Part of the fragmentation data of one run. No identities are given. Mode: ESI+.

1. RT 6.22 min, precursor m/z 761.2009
strong (>30%): 184.0733 185.0759
medium (5-30%): 186.0775
weak (<5%): 759.1551

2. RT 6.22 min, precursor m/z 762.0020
strong (>30%): 184.0731 185.0766 186.0782
medium (5-30%): 187.0812 759.5650
weak (<5%): 758.5652

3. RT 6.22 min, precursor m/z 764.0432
strong (>30%): 579.5332 623.4988

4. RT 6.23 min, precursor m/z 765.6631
strong (>30%): 580.5380
medium (5-30%): 579.5345 624.5049

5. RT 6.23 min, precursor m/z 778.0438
strong (>30%): 778.0435
medium (5-30%): 478.3278 502.3284 503.3347
weak (<5%): 184.0727 479.3336 575.5062 576.5082 649.4230 649.9202

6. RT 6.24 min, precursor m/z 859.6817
strong (>30%): 758.5698
medium (5-30%): 184.0737 759.5690 760.5859 859.6898
weak (<5%): 780.5427

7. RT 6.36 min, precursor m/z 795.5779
strong (>30%): 784.5844 795.5844
medium (5-30%): 184.0710 601.5255 747.4889 785.5909
weak (<5%): 612.5263 623.5030 785.6175

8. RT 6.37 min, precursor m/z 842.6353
strong (>30%): 784.5843 842.6240
medium (5-30%): 184.0722 657.5713

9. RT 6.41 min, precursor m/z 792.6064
strong (>30%): 184.0721 607.5532 651.5261
medium (5-30%): 605.5504 606.5494 649.5174 650.5201

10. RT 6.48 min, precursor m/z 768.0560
strong (>30%): 184.0727
medium (5-30%): 185.0755 626.5211 627.5227
weak (<5%): 186.0760 625.5115

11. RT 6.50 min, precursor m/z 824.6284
strong (>30%): 766.5746
medium (5-30%): 184.0728
weak (<5%): 764.5640

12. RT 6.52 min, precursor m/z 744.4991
strong (>30%): 184.0727 185.0755
medium (5-30%): 186.0770 603.5242 742.2031

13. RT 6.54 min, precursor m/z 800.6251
strong (>30%): 742.5732
medium (5-30%): 184.0722 800.6223

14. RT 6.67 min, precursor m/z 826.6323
strong (>30%): 768.5877
medium (5-30%): 184.0717 826.6389

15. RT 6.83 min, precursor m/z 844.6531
strong (>30%): 786.5978
medium (5-30%): 184.0717 844.6492

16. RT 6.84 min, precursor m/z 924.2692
strong (>30%): 924.2717
medium (5-30%): 281.0502 341.0244 355.0671 371.1005 429.0859 445.1208 503.0945 836.5975 889.2417

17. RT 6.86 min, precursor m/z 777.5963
strong (>30%): 387.2888 388.2922 390.2781 391.2814 636.5447
medium (5-30%): 361.2744 362.2765 416.2920 417.2908 759.5518

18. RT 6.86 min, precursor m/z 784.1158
strong (>30%): 184.0726
medium (5-30%): 60.0901 184.1030 185.0787 758.5897
weak (<5%): 59.0634 390.2835

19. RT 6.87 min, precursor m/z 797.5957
strong (>30%): 184.0725 786.5969
medium (5-30%): 185.0748 186.0784 608.5590 608.5916 628.5432 656.5612 749.5098 787.6014

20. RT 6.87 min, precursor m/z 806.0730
strong (>30%): 806.0745
medium (5-30%): 184.0733 502.3248 804.0074
weak (<5%): 506.3565 506.3680 603.5247 604.5289 664.2734 795.6211

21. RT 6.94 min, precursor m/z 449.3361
strong (>30%): 59.0626 449.3369
medium (5-30%): 350.3363

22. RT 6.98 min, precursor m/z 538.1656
strong (>30%): 283.0493 538.1623
medium (5-30%): 281.0508 282.0556 328.9637 343.0228 417.0378 505.1118 521.1261 521.1478

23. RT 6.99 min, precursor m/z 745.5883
strong (>30%): 604.5370
medium (5-30%): 603.5338

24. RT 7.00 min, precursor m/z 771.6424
strong (>30%): 184.0731 630.5455
medium (5-30%): 185.0763 628.5370 629.5424
weak (<5%): 342.3098

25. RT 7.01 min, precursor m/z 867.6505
strong (>30%): 627.5339 764.4616 768.5555 807.5004
medium (5-30%): 806.5051 867.6630
weak (<5%): 343.1960

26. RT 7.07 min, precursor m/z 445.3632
strong (>30%): 445.3644
medium (5-30%): 139.0739 185.1139 186.1198 316.1805 341.0248 417.3665 427.3554 428.3063 428.3884

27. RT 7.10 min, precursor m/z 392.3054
strong (>30%): 149.0225 150.0257
medium (5-30%): 167.0324 168.0364 279.1590 280.1613

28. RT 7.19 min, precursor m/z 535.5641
strong (>30%): 264.2683 265.2717 517.5136
medium (5-30%): 252.2670 253.2705 282.2793 283.2815 505.5155

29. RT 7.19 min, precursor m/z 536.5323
strong (>30%): 265.2709 536.5292
medium (5-30%): 264.2668 266.2757 518.5193
weak (<5%): 253.2700 283.2854 284.2843 506.5252 534.8315

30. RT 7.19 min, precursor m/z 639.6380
strong (>30%): 88.1127 639.6370
medium (5-30%): 264.2665 534.5201 552.5314
weak (<5%): 516.5226 534.5476

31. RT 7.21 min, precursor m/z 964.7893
strong (>30%): 574.5164 964.7947
medium (5-30%): 413.2638

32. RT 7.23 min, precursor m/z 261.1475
strong (>30%): 98.9747 99.9816 141.0039
medium (5-30%): 139.9995 140.0210 141.0413 158.9959 160.0396 201.0730 201.1191

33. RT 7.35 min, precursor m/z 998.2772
strong (>30%): 355.0695 371.0943 445.1216 998.2778
medium (5-30%): 341.0159 429.0846 503.0932 503.1133 947.2202 963.2366

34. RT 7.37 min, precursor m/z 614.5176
strong (>30%): 614.5114
medium (5-30%): 100.1121 252.9757 281.0106 549.3304 563.3177 563.3565 579.3813 597.3857 605.3107

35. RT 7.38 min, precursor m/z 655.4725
strong (>30%): 655.4673 655.5522 655.5731
medium (5-30%): 655.3079
weak (<5%): 655.5141 655.5252 655.6674

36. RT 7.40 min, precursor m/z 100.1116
strong (>30%): 55.0570 83.0872 100.1141
medium (5-30%): 58.0699
weak (<5%): 53.0414

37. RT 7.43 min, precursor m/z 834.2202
strong (>30%): 834.2162
medium (5-30%): 281.0510 341.0146 355.0677 371.1008 429.0880
weak (<5%): 223.0624 266.9974 445.1114 447.0947

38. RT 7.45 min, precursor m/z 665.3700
strong (>30%): 264.2680 548.5386 566.5476
medium (5-30%): 282.2781 530.5287 567.2621 623.3202 665.3744
weak (<5%): 511.2023

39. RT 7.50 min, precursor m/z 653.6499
strong (>30%): 88.1129 653.6508
medium (5-30%): 548.5400 566.5479
weak (<5%): 635.4834

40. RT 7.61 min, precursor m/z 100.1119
strong (>30%): 55.0568 83.0873 100.1138

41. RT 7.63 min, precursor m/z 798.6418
strong (>30%): 798.6328
medium (5-30%): 184.0718 391.2823 657.5799 787.6638
weak (<5%): 149.0238 408.3097 502.3427 750.5746 796.1327

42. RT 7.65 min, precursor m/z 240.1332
strong (>30%): 85.0409 127.0859 240.1307
medium (5-30%): 84.0801 149.0201 177.0600 198.0798

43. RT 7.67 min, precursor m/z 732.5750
strong (>30%): 591.5680 732.5798
medium (5-30%): 339.2896 340.2911 341.2930
weak (<5%): 247.2346 393.2872 394.3039 590.5574 672.4475

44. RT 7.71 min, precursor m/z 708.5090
strong (>30%): 663.4482 708.5019
medium (5-30%): 495.2641 551.3151 551.3350 607.3875
weak (<5%): 383.1430 439.1969

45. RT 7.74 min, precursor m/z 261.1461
strong (>30%): 98.9750 141.0397
medium (5-30%): 99.9794 140.0030 140.9644 141.0025 159.0048 159.0317 159.9936 201.0609

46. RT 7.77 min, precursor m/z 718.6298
strong (>30%): 718.6305
medium (5-30%): 100.1125 603.5274
weak (<5%): 320.1929 321.2124 327.2917 611.2697 658.4694 658.4972 716.3207

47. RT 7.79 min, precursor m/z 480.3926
strong (>30%): 88.1129 89.1160 480.3941
medium (5-30%): 420.3172 445.3727 463.3722
weak (<5%): 332.0742 355.0670

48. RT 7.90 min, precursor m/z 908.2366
strong (>30%): 823.6619 908.2356
medium (5-30%): 281.0501 341.0115 355.0670 371.1009 429.0854 445.1198 640.6001 764.5958

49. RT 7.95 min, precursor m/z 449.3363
strong (>30%): 59.0628 449.3382
medium (5-30%): 350.3366 389.0309

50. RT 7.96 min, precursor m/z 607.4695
strong (>30%): 607.4676
weak (<5%): 439.1998 547.4995 589.5217

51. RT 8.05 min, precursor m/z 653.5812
strong (>30%): 59.0631 355.2823 356.2904 385.2793 548.4771 576.4938 635.5420 635.5848
medium (5-30%): 382.2944 636.4941

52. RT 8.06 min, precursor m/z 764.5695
strong (>30%): 579.5323 764.5615
medium (5-30%): 102.1273 467.3692 575.4943
weak (<5%): 491.3851 493.3731 493.4010 575.5137 579.5708

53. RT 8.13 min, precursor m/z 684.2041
strong (>30%): 429.0863 684.2016
medium (5-30%): 221.0827 341.0168 355.0687
weak (<5%): 147.0653 207.0308 266.9988 281.0495 400.9816

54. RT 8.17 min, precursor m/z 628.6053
strong (>30%): 264.2710 628.6010
medium (5-30%): 262.2550 593.5381 593.5638 610.5889
weak (<5%): 252.2673 280.2673 282.2740 340.2953

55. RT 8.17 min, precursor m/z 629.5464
strong (>30%): 629.5511
medium (5-30%): 264.2672 287.2367
weak (<5%): 265.2735 269.2289 287.2620 313.2549 611.5410 611.6054 611.6368

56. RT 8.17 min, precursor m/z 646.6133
strong (>30%): 628.5966
medium (5-30%): 262.2527 264.2662 282.2797 610.5845 629.5472
weak (<5%): 611.5320

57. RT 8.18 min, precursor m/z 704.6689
strong (>30%): 704.6694
medium (5-30%): 59.0626 184.0705 227.1963 392.2864 628.6198

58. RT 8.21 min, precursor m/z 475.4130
strong (>30%): 107.0488 149.0585 167.0703 419.3528 475.4104
medium (5-30%): 163.1099 419.2443
weak (<5%): 147.0802 307.1054 363.1693

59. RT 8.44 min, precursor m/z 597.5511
strong (>30%): 313.2732 339.2878 340.2884 579.5316
medium (5-30%): 241.2676 267.2831 314.2701 341.3030 597.5581
weak (<5%): 553.4848

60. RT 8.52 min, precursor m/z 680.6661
strong (>30%): 407.3201 575.5036 663.4504 680.6636
medium (5-30%): 381.2964 383.3110 495.2616 551.3201 607.3802 607.4037

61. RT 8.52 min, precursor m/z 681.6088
strong (>30%): 383.3120 384.3201 407.3087 496.2933 576.4992 576.5328 608.3861 664.4453 664.4604 664.4842

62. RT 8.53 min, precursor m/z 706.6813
strong (>30%): 706.6746
medium (5-30%): 59.0623 671.4068
weak (<5%): 59.0737 630.6064 689.4392

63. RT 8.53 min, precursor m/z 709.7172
strong (>30%): 88.1103 446.3688 604.6080 619.4933 622.6231 647.6945 650.1448
medium (5-30%): 446.3987 604.6176 690.3141

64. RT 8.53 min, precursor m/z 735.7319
strong (>30%): 735.7303
medium (5-30%): 88.1139 630.6126
weak (<5%): 264.2603 264.2782 648.6108

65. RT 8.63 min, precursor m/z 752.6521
strong (>30%): 619.5076 752.6520
medium (5-30%): 102.1275 621.5100 670.5994
weak (<5%): 88.1132 361.2715 392.2902 611.5422 670.6371

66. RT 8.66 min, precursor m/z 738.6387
strong (>30%): 619.5070 738.6392
medium (5-30%): 88.1127 703.5720

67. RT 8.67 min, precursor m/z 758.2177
strong (>30%): 758.2197
medium (5-30%): 281.0502 341.0162 429.0876 503.1055
weak (<5%): 147.0644 221.0835 326.9648 355.0685 415.0355

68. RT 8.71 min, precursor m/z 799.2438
strong (>30%): 799.2446
medium (5-30%): 59.0624
weak (<5%): 149.0202 391.2714 391.2891 392.2851 737.0682

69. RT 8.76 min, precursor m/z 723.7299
strong (>30%): 723.7352
medium (5-30%): 88.1129 618.6192 663.4491 706.5071
weak (<5%): 495.2744 607.3761 608.5651 636.6310 670.6492

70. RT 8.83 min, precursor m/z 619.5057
strong (>30%): 619.5092
medium (5-30%): 297.1482 563.4454
weak (<5%): 241.0815 299.1638 353.2089 413.3407 414.3470 507.3899 591.4941

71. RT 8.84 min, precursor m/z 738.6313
strong (>30%): 619.5064 738.6382
medium (5-30%): 88.1130 297.1492 563.4470 703.5714
weak (<5%): 703.5929

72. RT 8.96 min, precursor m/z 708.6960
strong (>30%): 708.6939
medium (5-30%): 59.0624 409.3280 411.3467 435.3451 575.5020 603.5371
weak (<5%): 437.3594 463.3798 632.6294

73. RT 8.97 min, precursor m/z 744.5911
strong (>30%): 599.4998
medium (5-30%): 272.9217 591.1829 600.5020 609.1845
weak (<5%): 603.5278

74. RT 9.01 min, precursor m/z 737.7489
strong (>30%): 702.5715 737.7469
medium (5-30%): 88.1122 178.9994 431.2794 432.2831 579.5325 632.6295 684.5493 720.5115

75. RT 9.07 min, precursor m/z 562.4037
strong (>30%): 88.1119 562.3986
weak (<5%): 102.1264 482.3932

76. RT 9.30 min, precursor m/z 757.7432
strong (>30%): 757.7393
medium (5-30%): 100.1125 337.2390 697.5865
weak (<5%): 83.0863 338.2429

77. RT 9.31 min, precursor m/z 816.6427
strong (>30%): 756.6025
medium (5-30%): 337.2410 696.5840

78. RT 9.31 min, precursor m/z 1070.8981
strong (>30%): 413.2650 680.6179 1070.8982

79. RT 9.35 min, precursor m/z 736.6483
strong (>30%): 736.6385
medium (5-30%): 178.9999 431.2812 437.3613 439.3782 463.3764 521.4573 549.4863 575.5012 701.5729

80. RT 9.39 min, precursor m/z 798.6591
strong (>30%): 575.4998 798.6537
medium (5-30%): 391.2832 501.3942 525.3902
weak (<5%): 149.0207 161.1329

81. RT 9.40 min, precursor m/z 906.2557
strong (>30%): 906.2572
medium (5-30%): 341.0177 355.0683 429.0877
weak (<5%): 207.0311 221.0838 281.0502 295.1032 415.0372 503.1060

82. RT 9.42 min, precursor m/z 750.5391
strong (>30%): 88.1128 453.3901 477.3958 491.4053 561.4915 575.5043
medium (5-30%): 479.4050 505.4222 519.4385 533.4456

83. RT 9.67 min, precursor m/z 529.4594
strong (>30%): 529.4551
medium (5-30%): 219.1794 235.1665 487.4514
weak (<5%): 149.0736 219.1672 219.2014 235.1807 417.3211 512.3823

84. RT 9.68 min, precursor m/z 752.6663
strong (>30%): 752.6737
medium (5-30%): 453.3911 479.4101 493.4224 507.4428 535.4669 563.5046 577.5157 623.5029 679.5680

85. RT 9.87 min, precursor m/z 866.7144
strong (>30%): 521.4562 551.4976 575.5013 577.5165 605.5583 623.5093 806.5989
medium (5-30%): 593.5057 593.5233 797.6573

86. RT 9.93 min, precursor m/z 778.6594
strong (>30%): 473.3322 743.6210 778.6573
medium (5-30%): 221.0457 461.2906 725.6064 761.6113

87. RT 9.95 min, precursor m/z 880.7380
strong (>30%): 197.0804 863.6923
medium (5-30%): 149.1335 177.1628 237.1113 263.1292 535.4731 667.6201 798.6728 845.6776

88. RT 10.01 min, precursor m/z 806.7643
strong (>30%): 507.4377 509.4543 533.4543 535.4700 547.4705 561.4852 575.4995
medium (5-30%): 521.4539 563.5038 589.5132

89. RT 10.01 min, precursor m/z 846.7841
strong (>30%): 547.4620 548.4747 549.4758 550.4908 551.4924 573.4785 575.4933 600.5022 601.5057 829.7146

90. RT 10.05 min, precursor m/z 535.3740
strong (>30%): 197.0813 535.3781
medium (5-30%): 154.0710 255.2187 363.1688 419.2290 475.3127 503.3514
weak (<5%): 109.1006 398.0427

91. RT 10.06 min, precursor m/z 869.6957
strong (>30%): 523.4720 524.4753
medium (5-30%): 311.2391 312.2400 595.4684 596.4763 623.5079 624.5037 852.7172 866.9401

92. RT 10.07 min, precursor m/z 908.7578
strong (>30%): 908.7648
medium (5-30%): 561.5013 611.5007 649.5173 891.7508 891.7757 901.7020 901.7266
weak (<5%): 613.5236 623.5051

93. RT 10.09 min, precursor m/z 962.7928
strong (>30%): 877.7107 877.7385 902.7346
medium (5-30%): 59.0636 100.1123 801.7008 902.6992 904.7182 927.7925 945.8041

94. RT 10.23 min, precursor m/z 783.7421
strong (>30%): 509.4552 510.4568 523.4720 524.4716 538.4916
medium (5-30%): 496.4434 537.4839 552.5026 565.5190 566.5192

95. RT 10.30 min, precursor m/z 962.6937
strong (>30%): 877.7200 904.7341
medium (5-30%): 877.7690 945.7966 953.7653
weak (<5%): 877.7996

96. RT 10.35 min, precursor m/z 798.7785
strong (>30%): 524.4752 525.4782 552.5059 553.5095
medium (5-30%): 496.4420 497.4448 523.4714 551.5024 580.5366 581.5404

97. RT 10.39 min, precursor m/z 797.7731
strong (>30%): 523.4692 524.4735 552.5041
medium (5-30%): 495.4416 496.4419 551.4974 580.5419
weak (<5%): 579.5347

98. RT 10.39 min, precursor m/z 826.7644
strong (>30%): 826.7614
medium (5-30%): 525.4691 526.4763 527.4803 551.4973 552.5001 553.4933 579.5234 580.5264 581.5272

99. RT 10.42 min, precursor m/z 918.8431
strong (>30%): 613.8904 614.8950 918.8472
medium (5-30%): 88.1132 612.8859
weak (<5%): 615.8984

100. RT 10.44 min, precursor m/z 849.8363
strong (>30%): 550.4890 551.5008 552.5043 575.5013 576.5044
medium (5-30%): 548.4731 549.4853 577.5164 578.5196 604.5362

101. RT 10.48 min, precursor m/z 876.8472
strong (>30%): 575.4999 576.5062 577.5104 578.5207 579.5240 602.5209 603.5252 859.7654
medium (5-30%): 601.5163 605.5370

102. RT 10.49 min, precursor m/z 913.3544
strong (>30%): 608.8589 609.8645 610.8698 611.8776 612.8824
medium (5-30%): 607.8533 613.8840

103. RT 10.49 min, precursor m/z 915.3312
strong (>30%): 610.8712 611.8782 612.8838 915.3305
medium (5-30%): 609.8646 613.8893

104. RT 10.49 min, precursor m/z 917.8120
strong (>30%): 612.8836 613.8900
medium (5-30%): 614.8937

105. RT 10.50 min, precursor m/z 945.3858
strong (>30%): 88.1128 945.3763
medium (5-30%): 879.7578
weak (<5%): 577.5089 641.4837 665.4625

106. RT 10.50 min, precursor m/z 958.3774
strong (>30%): 958.3737
medium (5-30%): 59.0638 102.1285
weak (<5%): 88.1128 100.1173 603.5437 933.7766

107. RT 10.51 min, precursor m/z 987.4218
strong (>30%): 905.7512 987.4200
medium (5-30%): 88.1129

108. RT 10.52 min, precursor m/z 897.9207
strong (>30%): 610.9123
medium (5-30%): 59.0579 59.0626 88.1155

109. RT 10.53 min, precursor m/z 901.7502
strong (>30%): 600.5048 601.5164 602.5196 603.5322 604.5353 628.5357 884.7752
medium (5-30%): 578.5205 599.5011 627.5317

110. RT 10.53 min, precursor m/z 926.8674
strong (>30%): 577.5168 603.5319 627.5318 629.5476 653.5466 909.7871
medium (5-30%): 599.5007 601.5154 625.5168 891.7784

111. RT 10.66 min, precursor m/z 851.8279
strong (>30%): 551.5013 552.5045 577.5170 578.5202
medium (5-30%): 549.4841 550.4876 580.5352 606.5478

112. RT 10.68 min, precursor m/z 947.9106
strong (>30%): 88.1129 643.9294 644.9380
medium (5-30%): 89.1158 611.8777 612.8805 613.8955 645.9422

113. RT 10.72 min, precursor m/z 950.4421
strong (>30%): 613.8876 645.9459
medium (5-30%): 644.9378 646.9499

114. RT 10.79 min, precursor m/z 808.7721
strong (>30%): 535.5057 537.5206 563.5330 808.7709
medium (5-30%): 509.4925 521.4539 523.4756 549.4840 565.5609 791.7423

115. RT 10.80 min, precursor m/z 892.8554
strong (>30%): 577.5154 592.5392 593.5416 619.5601
medium (5-30%): 578.5214 579.5288 590.5190 591.5325 618.5514 827.6608

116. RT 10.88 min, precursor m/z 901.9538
strong (>30%): 602.5189 883.7639 883.7913
medium (5-30%): 601.4987 603.5400 604.5467 629.5208 630.5358 884.7721 884.8055

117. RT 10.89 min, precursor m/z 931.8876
strong (>30%): 604.5361 630.5515 631.5629 632.5671 634.5826
medium (5-30%): 602.5206 603.5316 629.5495 633.5786 914.8243

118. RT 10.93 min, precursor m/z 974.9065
strong (>30%): 974.9061
medium (5-30%): 88.1124 873.7725
weak (<5%): 100.1140 100.1282 580.5427 871.7691 872.7778 889.7311 935.7901

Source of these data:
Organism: Homo sapiens
Material: plasma
Dataset: Metabolomics Workbench ST000708 - GNPS - Metabolic effects of weight reduction of very low energy diet vs dietary counseling
Tags: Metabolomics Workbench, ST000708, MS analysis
